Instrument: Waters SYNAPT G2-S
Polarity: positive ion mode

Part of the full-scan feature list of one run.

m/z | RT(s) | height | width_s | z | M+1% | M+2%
256.963 | 123 | 1.5e2 | 2 | - | - | -
477.260 | 123 | 1.4e2 | 5 | - | - | -
331.215 | 123 | 1.4e2 | 1 | - | - | -
129.102 | 124 | 1.7e2 | 2 | - | - | -
205.162 | 124 | 1.4e2 | 1 | - | - | -
331.212 | 125 | 2.4e2 | 4 | - | - | -
244.642 | 125 | 1.5e2 | 2 | - | - | -
308.709 | 125 | 1.4e2 | 2 | - | - | -
492.280 | 125 | 2.7e2 | 1 | - | - | -
301.289 | 125 | 2.2e2 | 1 | - | - | -
477.265 | 125 | 1.7e2 | 2 | - | - | -
171.112 | 125 | 1.6e2 | 4 | - | - | -
167.154 | 126 | 2.3e2 | 1 | - | - | -
388.176 | 126 | 1.7e2 | 1 | - | - | -
59.061 | 126 | 1.6e2 | 3 | - | - | -
175.628 | 126 | 1.5e2 | 1 | - | - | -
147.011 | 126 | 1.5e2 | 1 | - | - | -
256.966 | 127 | 1.5e2 | 2 | - | - | -
150.111 | 127 | 1.6e2 | 1 | - | - | -
159.008 | 127 | 1.3e2 | 3 | - | - | -
171.149 | 128 | 2.5e2 | 1 | - | - | -
492.285 | 128 | 2.2e2 | 2 | - | - | -
386.750 | 129 | 1.3e2 | 1 | - | - | -
331.213 | 129 | 2.9e2 | 2 | - | - | -
256.964 | 129 | 2.3e2 | 1 | - | - | -
175.625 | 129 | 1.6e2 | 1 | - | - | -
492.278 | 130 | 2.2e2 | 2 | - | - | -
139.123 | 130 | 3.0e2 | 1 | - | - | -
301.286 | 130 | 1.8e2 | 3 | - | - | -
171.113 | 130 | 1.9e2 | 1 | - | - | -
199.180 | 131 | 2.0e2 | 1 | - | - | -
325.216 | 131 | 1.4e2 | 2 | - | - | -
167.154 | 132 | 2.4e2 | 1 | - | - | -
129.102 | 132 | 1.9e2 | 2 | - | - | -
448.254 | 132 | 2.3e2 | 2 | - | - | -
344.280 | 132 | 2.3e2 | 4 | - | - | -
325.211 | 133 | 1.6e2 | 4 | - | - | -
240.232 | 133 | 1.9e2 | 5 | - | - | -
150.112 | 135 | 1.9e2 | 4 | - | - | -
170.128 | 135 | 3.1e2 | 2 | - | - | -
